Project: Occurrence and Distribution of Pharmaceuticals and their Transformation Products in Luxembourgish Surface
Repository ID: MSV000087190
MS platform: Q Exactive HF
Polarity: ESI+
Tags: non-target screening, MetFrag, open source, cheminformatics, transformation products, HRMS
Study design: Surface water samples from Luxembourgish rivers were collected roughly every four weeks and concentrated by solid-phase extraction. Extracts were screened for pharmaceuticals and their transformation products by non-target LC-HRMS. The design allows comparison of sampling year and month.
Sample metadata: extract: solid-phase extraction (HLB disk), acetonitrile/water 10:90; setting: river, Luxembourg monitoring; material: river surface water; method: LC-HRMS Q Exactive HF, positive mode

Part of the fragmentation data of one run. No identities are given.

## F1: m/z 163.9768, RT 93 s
ProductMz, relative abundance
84.9599, 6
85.9632, 2
87.9938, 2
90.9480, 3
103.0244, 3
104.0248, 17
105.9349, 7
106.0044, 4
113.9865, 4
114.0040, 5
117.9459, 6
118.0352, 3
121.0348, 3
122.0353, 22
123.9456, 5
131.0190, 6
131.9061, 10
131.9972, 5
132.0145, 25
132.0204, 76
132.0510, 5
135.9564, 5
136.0458, 2
136.0759, 3
146.0120, 2
146.0301, 8
146.0603, 3
149.0297, 9
149.9614, 3
149.9723, 2
150.0078, 3
150.0306, 100
150.0614, 3

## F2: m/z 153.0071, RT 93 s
ProductMz, relative abundance
84.9597, 100
88.9527, 4
88.9903, 3
102.9703, 18
103.0059, 4
107.0009, 6
116.9860, 5
120.9810, 5
121.0165, 30
134.9965, 4
139.0271, 7

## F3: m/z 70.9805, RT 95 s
ProductMz, relative abundance
56.9651, 100
70.9806, 36

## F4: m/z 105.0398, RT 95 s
ProductMz, relative abundance
58.9981, 6
68.9823, 87
70.9979, 9
73.0136, 4
77.0085, 4
86.9559, 2
86.9929, 100
89.0085, 4
91.0242, 6

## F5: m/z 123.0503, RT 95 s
ProductMz, relative abundance
67.0545, 2
68.9823, 35
72.9373, 3
81.0700, 7
84.9598, 3
86.9559, 8
86.9641, 4
86.9929, 89
95.0493, 4
95.0858, 4
104.9079, 3
105.0035, 100
119.0188, 2

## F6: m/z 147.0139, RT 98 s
ProductMz, relative abundance
56.9651, 8
84.9598, 100
100.9912, 4
102.9704, 16
119.0017, 13
120.9810, 4
137.0120, 26

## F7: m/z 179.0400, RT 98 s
ProductMz, relative abundance
84.9598, 12
102.9704, 2
119.0015, 4
119.0191, 5
132.9984, 2
137.0120, 33
146.9964, 16
151.0090, 2
155.0225, 16
161.0298, 4
165.0069, 100

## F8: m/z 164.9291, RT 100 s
ProductMz, relative abundance
68.9823, 9
84.9599, 5
86.9929, 10
101.0086, 32
105.0035, 5
119.0191, 100
132.9029, 22
132.9983, 3
133.0347, 3
137.0120, 3
137.0297, 14
146.9965, 3

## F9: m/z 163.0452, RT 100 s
ProductMz, relative abundance
84.9598, 100
102.9705, 11
103.0242, 8
120.9810, 2
121.0347, 8
130.9066, 12
130.9331, 3
131.0191, 37
149.0297, 37

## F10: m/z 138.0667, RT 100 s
ProductMz, relative abundance
54.9489, 5
69.9831, 11
86.9930, 6
87.9561, 17
87.9936, 28
87.9963, 6
96.0443, 7
102.0093, 15
106.0042, 43
110.0603, 10
119.8954, 8
120.0198, 100
124.0148, 9

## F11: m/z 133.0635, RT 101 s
ProductMz, relative abundance
64.0732, 3
68.9823, 82
73.0136, 7
86.9929, 56
87.9051, 3
91.0243, 4
101.0085, 29
104.9080, 100
105.0034, 25
119.0191, 69
119.8952, 6

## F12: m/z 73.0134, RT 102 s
ProductMz, relative abundance
53.0389, 5
55.0546, 100
56.9651, 5
58.0416, 5
58.9611, 22
58.9980, 13
69.6896, 2
70.9979, 4

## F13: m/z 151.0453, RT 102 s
ProductMz, relative abundance
68.9823, 20
73.0136, 2
86.9928, 16
101.0085, 42
105.0035, 7
119.0191, 100
132.9029, 6
133.0347, 2
137.0297, 11

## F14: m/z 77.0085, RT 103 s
ProductMz, relative abundance
56.9651, 28
58.9611, 54
58.9981, 100
73.0136, 3
77.0085, 97

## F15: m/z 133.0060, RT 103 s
ProductMz, relative abundance
68.9823, 100
70.9978, 4
73.0135, 8
86.9929, 64
91.0243, 8
101.0086, 30
104.9080, 60
105.0035, 20
115.8677, 2
119.0192, 70
119.8951, 4
123.0142, 2

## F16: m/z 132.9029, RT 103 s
ProductMz, relative abundance
53.0439, 1
68.9823, 30
70.9979, 1
73.0135, 3
86.9929, 22
88.9129, 1
91.0241, 2
101.0086, 11
104.9080, 37
105.0035, 8
119.0192, 25
119.8951, 3
132.9029, 100

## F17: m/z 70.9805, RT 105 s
ProductMz, relative abundance
56.9651, 100
70.9806, 76

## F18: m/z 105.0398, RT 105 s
ProductMz, relative abundance
58.9981, 4
68.9823, 100
70.9979, 10
73.0136, 3
77.0085, 3
86.9929, 84
89.0085, 4
91.0242, 4

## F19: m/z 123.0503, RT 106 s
ProductMz, relative abundance
68.9823, 46
84.9598, 2
86.9560, 6
86.9641, 3
86.9929, 100
104.9080, 3
105.0035, 76
119.0193, 3

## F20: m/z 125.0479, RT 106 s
ProductMz, relative abundance
56.9650, 2
60.9579, 4
70.9799, 24
86.9929, 2
88.9528, 100
88.9905, 62
92.9499, 12
105.0037, 2
106.9634, 9
107.0011, 79
111.0236, 4
121.0166, 3

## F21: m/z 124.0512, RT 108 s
ProductMz, relative abundance
69.9831, 10
87.9561, 6
87.9937, 38
106.0042, 100
120.0197, 4

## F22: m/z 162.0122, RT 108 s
ProductMz, relative abundance
84.9598, 2
122.9781, 13
124.9757, 4
129.9861, 4
131.9836, 56
133.9809, 7
133.9985, 2
138.9915, 17
140.9889, 100
142.9675, 2
147.9966, 30
149.9941, 9
155.0045, 2
157.0020, 2

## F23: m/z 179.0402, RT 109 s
ProductMz, relative abundance
84.9598, 2
105.0035, 3
119.0014, 3
119.0191, 11
132.9984, 4
137.0120, 33
139.9723, 3
141.9697, 3
146.9963, 11
147.0253, 2
148.9777, 5
151.0090, 4
155.0225, 17
161.0298, 4
165.0069, 100

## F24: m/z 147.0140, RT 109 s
ProductMz, relative abundance
56.9651, 6
84.0809, 4
84.9599, 67
86.9929, 9
100.9911, 3
102.9705, 11
105.0035, 21
105.0701, 2
119.0016, 15
119.0193, 6
119.0858, 3
120.9810, 3
123.0140, 3
130.0863, 3
132.9648, 4
132.9988, 3
137.0120, 100
141.9700, 7

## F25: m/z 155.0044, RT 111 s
ProductMz, relative abundance
58.9536, 10
84.9598, 15
86.9559, 20
86.9641, 13
90.9797, 17
102.9704, 3
104.9080, 6
104.9665, 4
104.9747, 2
108.9903, 88
121.0166, 2
122.9781, 12
123.0059, 8
123.0207, 3
124.9756, 6
127.0008, 84
129.9860, 2
131.9835, 54
133.9623, 3
133.9809, 10
133.9985, 3
137.0119, 6
138.9914, 9
140.9888, 100
141.0164, 11
142.9674, 3
142.9857, 3
147.9966, 22
149.9941, 10

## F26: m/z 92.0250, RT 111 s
ProductMz, relative abundance
58.9981, 6
59.9612, 6
59.9989, 50
71.9987, 19
74.0144, 5
77.0085, 9
78.0093, 100
90.0093, 17
90.0122, 4
92.0250, 25

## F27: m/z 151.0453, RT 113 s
ProductMz, relative abundance
68.9823, 14
86.9929, 16
91.0242, 2
101.0086, 29
105.0035, 10
119.0191, 100
132.9029, 4
133.0347, 3
137.0297, 16

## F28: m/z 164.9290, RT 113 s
ProductMz, relative abundance
68.9823, 5
86.9928, 9
101.0086, 19
105.0035, 10
119.0191, 100
132.9029, 29
132.9984, 3
133.0348, 4
137.0121, 3
137.0297, 23
148.9776, 3
151.0090, 3

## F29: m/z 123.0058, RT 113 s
ProductMz, relative abundance
58.9536, 25
67.0544, 2
68.9823, 14
81.0701, 7
86.9559, 6
86.9641, 3
86.9929, 61
90.9798, 6
95.0857, 3
104.9081, 3
105.0035, 100
108.9903, 21
119.0191, 4

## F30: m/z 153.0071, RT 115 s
ProductMz, relative abundance
84.9599, 100
88.0697, 6
88.9528, 4
89.0759, 4
102.9705, 14
107.0010, 2
107.0865, 5
116.9861, 4
120.9810, 3
121.0167, 14
134.9967, 4
135.0814, 5
139.0273, 4

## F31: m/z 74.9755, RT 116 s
ProductMz, relative abundance
56.9651, 100
57.0531, 34
58.0290, 11

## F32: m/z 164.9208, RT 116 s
ProductMz, relative abundance
68.9823, 1
81.0699, 1
84.9597, 1
86.9929, 2
93.0702, 1
95.0857, 1
101.0086, 5
104.9636, 1
105.0035, 5
105.0701, 1
109.1015, 1
119.0192, 36
119.0859, 2
121.0649, 1
123.0140, 1
123.0806, 1
132.9030, 7
132.9984, 1
133.0347, 2
137.0298, 12
137.0962, 2
147.0806, 1
147.1172, 1
150.9132, 1
151.0089, 1
164.9208, 100

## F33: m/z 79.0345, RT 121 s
ProductMz, relative abundance
61.0108, 34
62.0187, 8
62.9901, 4
63.9979, 100

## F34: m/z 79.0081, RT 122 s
ProductMz, relative abundance
61.0109, 34
62.0187, 9
62.9902, 4
63.9979, 100

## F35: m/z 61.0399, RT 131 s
ProductMz, relative abundance
61.0109, 6
61.0401, 19
61.0417, 17
61.0480, 100
61.0843, 1

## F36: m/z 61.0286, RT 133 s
ProductMz, relative abundance
61.0109, 5
61.0401, 19
61.0417, 16
61.0479, 100
61.0843, 1

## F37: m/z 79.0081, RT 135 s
ProductMz, relative abundance
61.0109, 34
62.0187, 9
62.9901, 4
63.9979, 100

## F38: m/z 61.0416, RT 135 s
ProductMz, relative abundance
61.0109, 14
61.0400, 32
61.0417, 16
61.0480, 100
61.0844, 4

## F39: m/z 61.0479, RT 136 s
ProductMz, relative abundance
61.0109, 16
61.0400, 39
61.0417, 16
61.0480, 100
61.0843, 4

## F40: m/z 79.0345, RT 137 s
ProductMz, relative abundance
61.0108, 35
62.0186, 8
62.9901, 4
63.9979, 100
